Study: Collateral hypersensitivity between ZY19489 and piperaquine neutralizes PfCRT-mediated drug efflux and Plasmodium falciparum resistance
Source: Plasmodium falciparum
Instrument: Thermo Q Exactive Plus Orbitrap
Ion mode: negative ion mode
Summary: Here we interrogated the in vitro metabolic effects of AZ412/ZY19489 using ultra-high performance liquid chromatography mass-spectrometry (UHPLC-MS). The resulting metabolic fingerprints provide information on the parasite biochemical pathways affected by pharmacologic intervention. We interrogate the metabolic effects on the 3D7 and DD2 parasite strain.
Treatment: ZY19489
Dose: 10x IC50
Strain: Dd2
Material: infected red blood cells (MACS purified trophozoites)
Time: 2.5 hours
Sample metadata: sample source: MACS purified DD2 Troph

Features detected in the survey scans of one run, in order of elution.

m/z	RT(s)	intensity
262.038	790	8.0e4
174.114	790	7.3e4
187.061	791	7.7e4
195.030	791	6.6e4
189.077	793	1.2e5
385.017	795	1.2e5
234.135	797	9.7e4
147.066	797	9.2e4
159.011	799	5.3e5
258.208	799	1.1e5
218.103	800	1.0e5
304.061	800	7.6e4
291.032	800	1.6e5
159.011	801	6.3e5
249.020	801	5.6e5
248.024	801	4.1e5
161.006	801	3.6e5
203.018	801	3.3e5
245.032	801	2.0e5
158.014	801	1.6e5
181.013	801	1.6e5
274.026	801	1.2e5
215.018	801	1.1e5
160.010	801	1.1e5
222.028	801	8.4e4
275.022	801	4.6e5
303.229	802	6.9e4
223.024	803	1.7e5
290.035	803	1.5e5
411.127	803	1.2e5
133.016	803	1.0e5
202.109	803	1.0e5
202.021	803	1.7e5
289.038	804	1.0e5
261.040	805	3.5e5
260.044	805	2.6e5
129.019	805	1.5e5
263.036	805	9.6e4
237.039	805	7.2e4
133.018	805	6.9e4
173.026	806	1.9e5
633.127	807	5.8e5
917.222	807	3.7e5
306.067	807	1.5e5
306.077	807	1.0e5
928.213	807	9.5e4
302.100	807	8.5e4
145.051	809	4.3e5
112.040	809	2.1e5
218.065	809	1.4e5
611.171	809	1.0e5
228.197	810	3.2e5
131.035	812	3.8e5
117.056	812	3.0e5
338.067	813	4.9e5
174.041	813	9.5e4
171.066	814	1.9e5
218.103	814	8.6e4
354.062	815	2.9e5
378.098	815	9.2e4
259.130	816	3.3e5
154.087	816	3.1e5
275.089	816	2.4e5
231.062	818	2.3e5
245.078	818	9.8e4
239.034	818	8.2e4
172.098	818	6.0e5
174.957	818	5.7e5
188.057	818	4.3e5
195.027	818	1.3e5
194.031	818	1.2e5
218.031	818	1.2e5
219.087	819	2.2e5
219.028	819	1.0e5
179.015	819	8.1e4
112.986	820	3.1e5
188.093	820	1.1e5
242.213	820	8.7e4
364.083	823	1.1e5
161.046	824	4.2e5
260.024	825	2.9e5
376.137	825	1.5e5
261.020	826	3.8e5
166.996	826	2.6e5
313.018	826	1.6e5
211.023	826	1.2e5
293.047	826	1.1e5
292.050	826	8.6e4
259.028	826	6.7e4
259.025	826	1.2e5
258.028	826	1.1e5
218.067	826	9.3e4
197.082	826	7.1e4
189.021	826	7.0e4
242.982	826	6.7e4
190.055	827	8.8e4
153.056	828	7.3e4
219.085	828	7.3e4
305.103	828	7.0e4
254.104	829	7.5e4
